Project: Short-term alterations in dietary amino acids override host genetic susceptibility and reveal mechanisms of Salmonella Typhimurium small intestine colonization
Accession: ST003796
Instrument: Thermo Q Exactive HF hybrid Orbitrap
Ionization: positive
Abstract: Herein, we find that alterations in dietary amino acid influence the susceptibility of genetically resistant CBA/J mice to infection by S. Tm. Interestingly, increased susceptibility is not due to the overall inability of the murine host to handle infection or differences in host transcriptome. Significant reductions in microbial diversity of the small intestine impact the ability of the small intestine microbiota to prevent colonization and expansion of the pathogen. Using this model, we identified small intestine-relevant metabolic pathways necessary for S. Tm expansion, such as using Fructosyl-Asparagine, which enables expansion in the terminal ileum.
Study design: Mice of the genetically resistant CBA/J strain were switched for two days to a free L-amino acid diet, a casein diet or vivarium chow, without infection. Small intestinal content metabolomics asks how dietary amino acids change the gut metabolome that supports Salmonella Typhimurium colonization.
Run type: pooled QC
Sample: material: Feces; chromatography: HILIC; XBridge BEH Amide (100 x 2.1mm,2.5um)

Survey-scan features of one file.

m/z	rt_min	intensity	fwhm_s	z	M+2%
520.7960	9.79	4.0e5	5	2	-
399.1446	9.79	1.6e6	6	1	-
448.2400	9.80	5.7e5	5	-	-
286.1398	9.81	2.3e6	5	1	-
689.2111	9.81	4.2e5	14	1	-
474.2679	9.81	9.1e5	5	1	-
457.2439	9.81	4.1e5	5	-	-
347.2039	9.81	4.0e5	5	-	-
359.2034	9.82	8.0e5	7	1	-
319.1976	9.83	1.8e6	5	1	-
285.1194	9.83	1.3e6	5	1	-
422.2760	9.83	7.5e5	5	1	-
456.7429	9.84	8.0e5	5	1	-
479.7876	9.84	5.9e5	6	1	-
487.3603	9.84	5.6e5	6	1	-
337.1907	9.85	4.6e5	5	-	-
244.1840	9.85	4.5e5	5	2	-
755.3099	9.85	4.4e5	6	2	-
347.1925	9.86	1.3e6	6	-	-
574.3194	9.86	4.3e5	5	-	-
333.1881	9.87	8.1e5	5	1	-
472.1664	9.87	6.1e5	18	1	-
684.2557	9.88	1.9e6	12	1	-
388.2919	9.88	4.7e5	5	-	-
775.3942	9.88	3.8e5	4	1	-
270.1196	9.89	2.7e6	5	1	-
303.1775	9.89	1.7e6	5	1	-
461.2719	9.89	4.1e5	10	1	-
386.1669	9.90	6.9e5	7	1	-
293.1818	9.91	4.7e5	15	-	-
314.1459	9.91	9.8e5	6	1	-
434.2589	9.91	5.3e5	5	-	-
388.2193	9.91	4.4e5	5	-	-
372.2240	9.91	4.1e5	7	-	-
570.3243	9.91	4.0e5	10	1	-
74.0965	9.92	2.8e6	2	-	-
663.3802	9.92	1.0e6	6	1	-
433.7402	9.92	6.0e5	5	2	-
517.7767	9.93	6.0e5	5	2	-
517.2751	9.94	1.0e6	6	1	-
337.2025	9.94	5.5e5	14	-	-
74.0965	9.95	3.0e6	2	-	-
332.1928	9.95	3.0e6	6	1	-
663.8821	9.95	8.3e5	6	1	-
365.1056	9.95	6.4e5	5	1	-
376.1462	9.95	6.1e5	7	1	-
300.1192	9.95	5.1e5	23	-	-
344.1812	9.95	4.1e5	6	1	-
319.1332	9.96	2.1e6	25	-	-
535.2931	9.96	8.4e5	5	2	-
258.1745	9.96	6.6e5	6	-	-
405.2095	9.96	4.8e5	5	-	-
343.1233	9.97	1.2e6	5	1	-
607.6309	9.97	4.7e5	6	3	-
385.1828	9.97	4.5e5	5	1	-
910.4416	9.97	6.0e5	5	2	-
376.2185	9.97	4.4e5	9	1	-
285.1192	9.98	1.2e6	5	1	-
361.1826	9.98	9.8e5	6	-	-
374.2146	9.98	4.4e5	6	-	-
333.1769	9.98	7.6e5	7	1	-
607.2956	9.98	4.9e5	4	-	-
243.1088	9.99	1.9e6	5	1	-
346.2082	9.99	7.0e5	5	1	-
263.1428	9.99	5.0e5	14	-	-
265.1758	9.99	2.9e6	15	-	-
84.2913	10.00	8.9e5	18	-	-
519.1919	10.00	2.0e6	5	1	-
84.2930	10.00	4.2e5	18	-	-
337.1904	10.01	9.2e5	6	-	-
563.7959	10.01	5.4e5	5	2	-
266.1793	10.01	4.0e5	15	-	-
205.1184	10.01	1.5e6	5	1	-
405.1969	10.01	3.9e5	5	-	-
339.1767	10.02	2.7e6	17	-	-
536.2185	10.02	2.1e6	5	1	8
305.1819	10.02	1.8e6	7	1	-
263.1543	10.02	5.2e5	5	-	-
271.1036	10.03	1.6e6	6	1	-
335.1560	10.03	4.7e5	19	1	-
291.1663	10.03	4.1e5	14	-	-
349.2078	10.04	5.4e5	5	1	-
130.0976	10.04	4.8e5	18	-	-
488.2577	10.04	8.1e5	5	1	-
303.1775	10.05	1.4e6	5	1	-
431.2366	10.05	5.4e5	5	-	-
267.1566	10.05	4.3e5	6	1	-
673.3360	10.05	4.2e5	8	-	-
591.3448	10.05	4.0e5	5	2	-
757.3854	10.05	4.0e5	6	2	-
337.1476	10.05	9.8e5	17	-	-
377.2031	10.06	7.6e5	6	1	-
244.1714	10.06	7.0e5	5	-	-
351.1638	10.06	4.7e5	6	2	-
185.9835	10.07	4.7e5	9	-	-
487.3349	10.07	4.4e5	6	-	-
388.2917	10.08	2.2e6	6	1	-
359.2288	10.08	5.3e5	7	1	-
390.2097	10.08	5.3e5	6	-	-
360.1987	10.09	1.9e6	6	1	-
194.6497	10.09	7.4e5	6	2	-
684.2556	10.11	2.9e6	5	1	8
362.2029	10.11	7.4e5	6	-	-
341.1566	10.11	4.2e5	8	-	-
118.0862	10.12	8.8e5	23	1	-
543.2704	10.13	9.3e5	5	2	-
360.1768	10.13	5.5e5	5	-	-
689.2108	10.13	4.6e5	5	-	-
391.1937	10.14	4.2e5	14	-	-
347.1675	10.15	6.8e5	7	1	-
401.0609	10.15	2.5e6	5	1	-
838.4055	10.16	5.0e5	6	2	-
309.1444	10.16	6.7e5	15	-	-
84.0812	10.16	4.8e5	22	-	-
335.0737	10.17	3.9e5	5	-	-
404.2143	10.17	5.8e5	5	1	-
403.2303	10.18	4.0e5	6	-	-
539.3302	10.18	1.3e6	5	1	-
389.2143	10.18	1.2e6	6	-	-
319.1726	10.18	7.2e5	6	-	-
309.1492	10.18	4.9e5	14	-	-
291.1302	10.18	4.0e5	6	-	-
336.2137	10.19	3.9e5	5	2	-
320.1822	10.20	4.4e5	7	1	-
438.7246	10.20	4.3e5	5	2	-
494.7334	10.20	5.2e5	5	2	-
534.2886	10.21	5.0e5	5	1	-
118.0862	10.21	8.9e5	10	-	-
595.3248	10.22	1.1e6	4	2	-
331.1477	10.23	7.0e5	14	1	-
77.2896	10.23	5.9e5	15	-	-
497.7697	10.23	4.7e5	5	2	-
291.1552	10.23	2.1e6	16	-	-
332.1929	10.23	1.9e6	6	1	-
311.1706	10.23	1.6e6	17	1	-
273.1445	10.23	8.7e5	16	1	-
393.7217	10.23	5.1e5	4	2	-
617.3251	10.23	4.9e5	16	-	-
346.1835	10.23	4.5e5	5	-	-
383.2404	10.24	6.2e5	7	-	-
604.3056	10.24	5.2e5	6	1	-
74.0964	10.26	3.1e6	5	-	-
309.1823	10.26	6.5e5	13	-	-
328.1252	10.26	4.5e5	6	1	-
241.0312	10.27	1.1e6	6	1	-
279.6772	10.27	1.0e6	6	2	-
411.2464	10.28	7.5e5	5	-	-
447.2196	10.28	5.4e5	5	1	-
308.1815	10.28	1.5e6	9	-	-
572.2426	10.29	1.4e6	5	1	6
376.2190	10.29	6.8e5	4	1	-
390.1982	10.29	6.5e5	5	-	-
74.0964	10.29	2.9e6	5	-	-
319.1613	10.30	1.8e6	6	1	-
335.1925	10.31	9.9e5	4	1	8
316.6844	10.31	4.8e5	5	2	-
291.1664	10.31	1.6e6	4	1	-
363.1875	10.31	1.2e6	8	-	-
433.2408	10.31	4.2e5	4	1	-
475.2261	10.32	6.6e5	3	1	-
846.3086	10.32	6.3e5	8	1	12
851.2631	10.34	7.2e5	2	1	-
298.1875	10.34	4.7e5	5	1	-
689.2114	10.34	4.6e5	2	1	-
118.0862	10.35	7.5e5	5	-	-
114.0036	10.35	2.3e6	1	-	-
94.0454	10.36	8.4e5	2	-	-
82.0143	10.37	1.1e6	2	-	-
351.2063	10.37	6.3e5	6	-	-
94.0454	10.38	1.5e6	4	-	-
182.9625	10.38	7.4e5	11	-	-
318.1772	10.38	6.6e5	6	1	-
123.0403	10.38	2.6e6	2	-	-
73.5318	10.38	1.1e6	5	-	-
156.0307	10.38	6.5e5	11	-	-
82.0143	10.38	1.2e6	2	-	-
355.9799	10.38	6.7e5	9	-	-
283.0262	10.38	6.3e5	10	-	-
684.2557	10.39	1.8e6	5	1	9
423.9548	10.39	5.2e5	9	-	-
689.1982	10.40	5.4e5	5	1	20
115.0044	10.40	4.8e5	12	-	-
338.9705	10.43	7.6e5	10	-	-
118.0862	10.43	7.1e5	2	-	-
74.0964	10.44	2.8e6	5	-	-
94.0454	10.44	1.6e6	1	-	-
192.0619	10.44	7.5e5	11	-	-
152.0388	10.44	1.5e6	12	-	-
171.0435	10.44	6.9e5	11	-	-
378.9959	10.44	5.2e5	9	-	-
125.0379	10.44	4.7e5	10	-	-
445.1154	10.45	6.4e5	12	-	-
244.0238	10.45	5.5e5	6	-	-
309.9744	10.45	4.6e5	10	-	-
206.9922	10.45	4.9e5	6	1	19
83.5364	10.45	4.4e5	9	-	-
94.0454	10.46	1.6e6	3	-	-
339.9665	10.46	7.0e5	10	-	-
132.0143	10.46	5.9e5	13	-	-
337.9693	10.46	1.8e6	10	-	-
203.9977	10.47	6.1e5	6	1	-
384.9521	10.47	4.7e5	5	-	-
296.9428	10.47	4.5e5	9	-	-
268.9479	10.47	4.5e5	10	-	-
83.0379	10.47	3.9e5	6	-	-
204.9948	10.47	8.0e5	6	-	-
161.9706	10.47	5.7e5	7	-	-
200.9731	10.47	4.0e5	10	-	-
316.9775	10.48	1.7e6	6	1	31
82.0143	10.48	1.6e6	6	1	18
221.0078	10.48	6.8e5	6	-	-
109.0247	10.48	6.4e5	12	-	-
123.0403	10.48	3.0e6	8	-	-
82.5376	10.48	2.9e6	2	-	-
146.0300	10.48	6.0e5	10	-	-
170.0462	10.48	5.0e5	10	1	-
73.5318	10.49	1.2e6	6	-	-
83.0381	10.49	4.1e5	3	-	-
130.0169	10.49	1.2e6	12	-	-
331.1350	10.50	3.1e6	15	1	12
522.2030	10.50	1.1e6	10	1	9
429.1024	10.50	4.5e5	9	1	-
116.0706	10.50	4.1e5	20	-	-
347.1674	10.50	5.8e5	6	-	-
74.0964	10.51	2.6e6	2	-	-
319.1613	10.51	4.6e5	6	1	-
252.1630	10.53	6.7e5	6	-	-
616.8194	10.54	4.0e5	6	-	-
298.0528	10.54	3.9e5	7	-	-
118.0862	10.56	7.8e5	7	-	-
616.3182	10.56	6.8e5	6	-	-
309.1822	10.59	9.2e5	7	-	-
348.1875	10.59	6.0e5	5	-	-
990.0024	10.61	5.5e5	6	2	-
377.1776	10.61	4.0e5	4	-	-
77.2910	10.62	4.6e5	9	-	-
349.1718	10.62	4.3e5	6	-	-
273.1445	10.62	1.6e6	8	1	-
77.2896	10.63	9.7e5	8	-	-
365.2096	10.63	5.5e5	5	2	-
291.1550	10.63	2.3e6	8	-	-
846.3086	10.63	7.6e5	5	-	-
617.3239	10.63	5.4e5	5	-	-
218.1864	10.64	9.1e5	9	1	-
74.0964	10.64	3.1e6	8	-	-
331.1475	10.64	1.2e6	7	1	-
118.0862	10.64	8.6e5	4	1	-
74.0965	10.65	2.9e6	1	-	-
293.1357	10.65	2.0e6	8	1	-
479.2901	10.66	2.1e6	5	2	-
353.2183	10.66	1.3e6	6	1	-
422.2249	10.68	4.3e5	6	-	-
584.8015	10.69	1.1e6	6	2	-
384.2325	10.69	4.2e5	10	-	-
383.2287	10.71	1.7e6	10	-	-
516.3256	10.71	5.5e5	7	1	-
434.2131	10.72	1.9e6	6	1	-
410.2134	10.73	8.6e5	11	-	-
214.6402	10.73	4.1e5	9	-	-
156.5927	10.74	2.1e6	7	-	-
325.1605	10.74	7.0e5	8	1	-
329.2182	10.75	2.1e6	7	1	-
118.0862	10.76	9.2e5	10	-	-
357.2244	10.77	1.9e6	5	1	-
258.6664	10.77	9.3e5	8	2	-
259.1584	10.78	2.3e6	5	2	-
393.7203	10.78	4.8e5	6	2	-
381.2244	10.78	1.9e6	7	1	-
517.3091	10.78	4.7e5	5	1	-
303.2028	10.78	4.4e5	5	1	-
85.0289	10.79	1.7e6	2	-	-
116.0706	10.79	5.4e5	26	-	-
507.1818	10.79	4.2e5	6	1	-
200.6371	10.79	5.4e5	7	-	-
465.2745	10.80	1.9e6	6	2	-
338.1754	10.80	1.3e6	13	-	-
175.1191	10.80	1.1e6	10	1	-
400.2668	10.80	8.2e5	8	1	-
145.0496	10.80	7.8e5	6	-	-
462.2386	10.80	5.9e5	6	-	-
385.1466	10.80	5.2e5	4	1	-
204.0867	10.80	4.4e5	5	-	-
76.1379	10.81	1.3e6	6	-	-
156.0769	10.81	7.0e5	16	-	-
504.1925	10.81	6.6e5	7	-	-
343.1235	10.81	5.8e5	6	1	-
342.1393	10.81	5.4e5	5	-	-
741.3023	10.81	4.8e5	4	2	-
268.1028	10.81	4.5e5	6	-	-
325.1128	10.81	3.0e6	5	1	-
667.2289	10.81	2.4e6	9	1	9
146.1652	10.81	1.5e6	2	-	-
439.2118	10.81	1.3e6	14	-	-
76.0279	10.81	1.3e6	5	-	-
163.0601	10.81	1.2e6	6	-	-
319.1332	10.81	1.1e6	11	-	-
171.0605	10.81	8.7e5	6	2	-
127.0390	10.81	6.2e5	6	1	-
1008.3611	10.81	4.5e5	7	1	-
171.0652	10.81	4.4e5	6	-	-
97.0286	10.82	1.5e6	4	1	-
328.1390	10.82	6.6e5	7	-	-
689.2109	10.82	2.7e6	11	1	-
278.1235	10.82	7.6e5	11	1	-
282.1182	10.82	6.9e5	7	-	-
523.2066	10.82	6.3e5	6	-	-
280.1390	10.82	5.9e5	8	-	-
649.2181	10.82	5.2e5	7	1	-
481.2142	10.83	4.9e5	8	1	-
146.1652	10.84	3.1e6	2	-	-
118.0861	10.84	8.2e5	2	-	-
846.3085	10.85	8.2e5	7	1	-
479.2723	10.85	7.7e5	4	2	-
475.7002	10.85	4.6e5	3	2	-
480.1825	10.85	1.1e6	9	1	5
142.5896	10.85	6.3e5	4	-	-
596.2774	10.86	2.6e6	10	1	6
366.1871	10.87	1.1e6	12	1	-
493.2931	10.88	6.1e5	5	2	-
427.2288	10.88	4.9e5	6	1	-
486.2852	10.88	1.3e6	5	2	-
480.2797	10.88	5.2e5	5	2	-
74.0964	10.89	2.9e6	15	-	-
372.2605	10.90	2.3e6	7	1	-
391.7295	10.90	1.5e6	7	2	-
125.9863	10.90	5.6e5	20	-	-
828.4208	10.90	4.2e5	5	-	-
355.2087	10.91	1.4e6	7	1	-
437.2242	10.91	1.8e6	9	1	-
125.9862	10.91	6.0e5	2	-	-
423.2085	10.92	1.3e6	20	1	7
776.8220	10.92	1.2e6	6	2	-
204.1708	10.93	5.4e5	11	1	-
777.8246	10.94	4.2e5	5	-	-
429.2821	10.94	6.3e5	6	1	-
443.2976	10.94	5.9e5	7	-	-
489.3147	10.95	5.6e5	6	1	-
245.1610	10.96	6.8e5	5	2	-
125.9863	10.96	6.7e5	2	-	-
473.3083	10.97	7.7e5	7	1	-
237.1579	10.97	4.4e5	7	2	-
166.1138	10.99	1.4e6	6	2	-
125.9863	10.99	6.7e5	3	-	-
331.2200	11.00	7.3e5	6	1	-
396.1978	11.00	4.6e5	12	1	-
567.7801	11.01	1.1e6	5	2	-
118.0862	11.01	8.4e5	38	-	-
450.2084	11.02	1.3e6	5	1	-
385.2196	11.06	1.0e6	6	1	-
346.2450	11.06	9.6e5	7	1	-
125.9863	11.06	8.1e5	3	-	-
470.2346	11.08	3.9e5	10	-	-
125.9863	11.09	9.0e5	2	-	-
412.2304	11.09	6.4e5	6	1	-
452.2243	11.09	6.4e5	8	1	9
524.2565	11.09	5.6e5	18	-	-
152.1108	11.10	5.3e5	7	2	-
310.1924	11.10	1.7e6	5	2	-
727.2880	11.11	1.3e6	5	2	-
413.2136	11.11	8.8e5	11	1	-
605.3620	11.11	3.9e5	4	1	6
493.2007	11.11	6.0e5	10	-	-
341.1933	11.13	5.3e5	3	1	12
84.9602	11.14	2.7e6	1	-	-
522.2032	11.14	4.7e5	5	1	-
527.1585	11.14	3.9e5	3	1	-
74.0964	11.16	2.7e6	8	-	-
126.9896	11.16	7.0e5	2	-	-
129.1386	11.18	8.8e5	26	-	-
474.8335	11.19	7.8e5	7	-	-
129.9813	11.20	1.2e6	8	-	-
81.5211	11.20	7.0e5	5	-	-
385.9020	11.21	1.3e6	6	1	-
171.0078	11.21	6.0e5	8	-	-
129.9792	11.21	5.5e5	7	-	-
582.8280	11.21	5.0e5	7	2	-
185.0235	11.21	1.4e6	7	1	-
344.8755	11.21	1.3e6	6	1	3
126.9896	11.21	1.0e6	7	-	-
90.5262	11.21	9.0e5	5	-	-
273.9547	11.21	8.3e5	6	1	-
296.9708	11.21	7.9e5	6	1	-
232.9283	11.21	7.3e5	5	1	-
596.1710	11.21	5.2e5	5	2	-
97.9916	11.22	4.9e5	8	-	-
827.3459	11.22	4.3e5	5	2	-
88.9530	11.23	4.2e5	5	-	-
81.5214	11.24	4.7e5	2	-	-
243.6555	11.27	7.1e5	7	2	-
74.0964	11.30	2.5e6	3	-	-
509.1655	11.35	6.3e5	15	-	-
332.2293	11.35	5.1e5	8	1	-
146.1653	11.35	2.8e6	2	-	-
493.2006	11.36	2.6e6	6	1	5
74.0964	11.38	2.7e6	6	-	-
777.8119	11.40	4.3e5	5	2	-
426.2586	11.43	6.0e5	6	2	-
146.1653	11.44	2.0e6	4	-	-
74.0964	11.44	2.6e6	7	-	-
840.3357	11.44	3.8e5	6	2	-
